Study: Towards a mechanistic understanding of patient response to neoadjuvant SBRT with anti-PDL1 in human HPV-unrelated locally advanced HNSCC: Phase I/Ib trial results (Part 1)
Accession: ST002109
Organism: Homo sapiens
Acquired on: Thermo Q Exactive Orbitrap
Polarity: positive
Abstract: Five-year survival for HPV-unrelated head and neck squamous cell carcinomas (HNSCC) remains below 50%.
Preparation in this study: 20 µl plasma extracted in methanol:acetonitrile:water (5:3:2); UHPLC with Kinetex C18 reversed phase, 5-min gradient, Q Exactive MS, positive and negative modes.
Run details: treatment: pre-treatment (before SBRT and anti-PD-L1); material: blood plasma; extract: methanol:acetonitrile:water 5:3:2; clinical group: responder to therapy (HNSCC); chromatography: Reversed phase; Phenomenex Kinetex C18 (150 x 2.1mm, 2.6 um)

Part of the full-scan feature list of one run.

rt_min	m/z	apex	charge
4.57	281.247	2.9e4	-
4.57	126.046	2.8e4	-
4.57	595.135	2.8e4	-
4.57	352.015	2.8e4	-
4.57	357.008	5.5e4	-
4.57	293.233	5.0e4	-
4.57	521.117	4.6e4	-
4.57	321.023	4.4e4	-
4.57	110.072	4.4e4	-
4.57	374.098	3.7e4	-
4.57	100.048	3.4e4	-
4.57	204.123	3.4e4	-
4.57	91.028	3.3e4	-
4.57	73.533	3.1e4	-
4.57	113.096	3.1e4	-
4.57	111.541	3.1e4	-
4.57	174.076	3.0e4	-
4.57	139.039	2.8e4	-
4.58	69.071	3.5e4	-
4.59	165.091	3.7e4	-
4.60	391.284	4.1e4	-
4.60	429.088	3.5e4	-
4.60	125.024	2.8e4	-
4.60	133.101	2.7e4	-
4.60	253.216	3.0e4	-
4.61	198.992	3.8e4	-
4.61	129.091	3.4e4	-
4.61	107.086	3.3e4	-
4.61	168.055	2.7e4	-
4.63	132.989	3.0e4	-
4.64	203.102	4.4e4	-
4.64	109.065	2.9e4	-
4.64	141.102	2.8e4	-
4.64	137.071	2.8e4	-
4.64	144.048	2.5e4	-
4.64	227.022	2.4e4	-
4.64	332.048	4.1e4	-
4.64	113.108	3.9e4	-
4.64	140.034	3.7e4	-
4.64	205.118	3.3e4	-
4.64	157.049	3.1e4	-
4.64	208.097	2.9e4	-
4.64	169.046	2.7e4	-
4.65	658.224	3.3e4	-
4.66	332.205	4.2e4	-
4.66	174.953	3.7e4	-
4.66	510.185	3.6e4	-
4.66	171.076	3.4e4	-
4.66	113.096	3.2e4	-
4.66	176.972	3.0e4	-
4.66	198.112	2.7e4	-
4.66	201.972	2.6e4	-
4.67	186.112	3.8e4	-
4.67	103.087	3.0e4	-
4.67	75.045	3.3e4	-
4.67	69.071	3.2e4	-
4.68	125.043	2.9e4	-
4.69	159.065	3.3e4	-
4.69	107.086	2.3e4	-
4.70	221.117	2.7e4	-
4.71	150.055	2.6e4	-
4.72	102.536	4.4e4	-
4.72	368.999	3.0e4	-
4.72	182.117	2.8e4	-
4.72	179.106	2.7e4	-
4.72	88.113	2.7e4	-
4.72	207.032	4.4e4	-
4.72	521.137	3.7e4	-
4.72	353.010	3.7e4	-
4.72	124.059	2.9e4	-
4.72	293.233	2.7e4	-
4.73	100.048	3.6e4	-
4.73	162.112	3.4e4	-
4.73	332.206	3.0e4	-
4.73	214.122	3.6e4	-
4.73	153.033	3.5e4	-
4.73	182.058	3.2e4	-
4.73	227.164	3.1e4	-
4.73	192.050	3.1e4	-
4.73	146.045	2.9e4	-
4.73	152.082	2.3e4	-
4.74	141.102	2.7e4	-
4.74	125.043	2.3e4	-
4.75	137.071	3.5e4	-
4.75	133.101	3.1e4	-
4.75	208.097	2.4e4	-
4.75	100.510	2.4e4	-
4.77	186.112	3.8e4	-
4.77	150.055	3.4e4	-
4.77	75.101	3.0e4	-
4.77	612.184	2.7e4	-
4.77	76.077	2.5e4	-
4.78	201.148	2.7e4	-
4.80	97.065	3.7e4	-
4.80	297.243	3.1e4	-
4.80	69.071	2.9e4	-
4.81	127.075	9.3e4	-
4.81	188.128	3.4e4	-
4.81	94.066	3.0e4	-
4.81	214.107	2.7e4	-
4.81	110.072	4.4e4	-
4.81	131.061	3.4e4	-
4.81	125.023	3.4e4	-
4.81	211.133	3.0e4	-
4.81	109.065	2.9e4	-
4.82	150.091	3.1e4	-
4.83	193.122	2.9e4	-
4.83	224.128	2.8e4	-
4.83	253.216	2.8e4	-
4.84	179.107	3.3e4	-
4.84	155.974	3.2e4	-
4.84	146.030	3.1e4	-
4.84	353.026	2.8e4	-
4.84	89.072	2.6e4	-
4.84	110.522	3.6e4	-
4.84	368.999	3.6e4	-
4.84	165.983	3.1e4	-
4.84	132.989	3.1e4	-
4.84	121.040	3.0e4	-
4.86	140.996	3.1e4	-
4.86	352.016	3.1e4	-
4.86	118.058	3.1e4	-
4.86	182.117	2.6e4	-
4.87	100.510	3.3e4	-
4.87	227.164	3.3e4	-
4.88	353.010	3.4e4	-
4.88	130.159	3.0e4	-
4.88	338.017	2.8e4	-
4.88	174.012	2.5e4	-
4.89	208.097	2.6e4	-
4.90	127.075	8.4e4	-
4.90	159.102	3.0e4	-
4.90	157.974	2.6e4	-
4.91	210.112	2.7e4	-
4.92	150.077	2.9e4	-
4.92	120.066	2.7e4	-
4.93	429.088	2.9e4	-
4.93	76.076	2.8e4	-
4.94	188.092	3.3e4	-
4.94	253.216	2.9e4	-
4.94	152.082	2.8e4	-
4.94	143.959	2.8e4	-
4.94	521.117	2.7e4	-
4.94	127.075	7.3e4	-
4.94	211.133	2.7e4	-
4.96	69.071	3.0e4	-
4.96	107.086	2.8e4	-
4.98	103.087	2.9e4	-
4.99	297.242	2.9e4	-
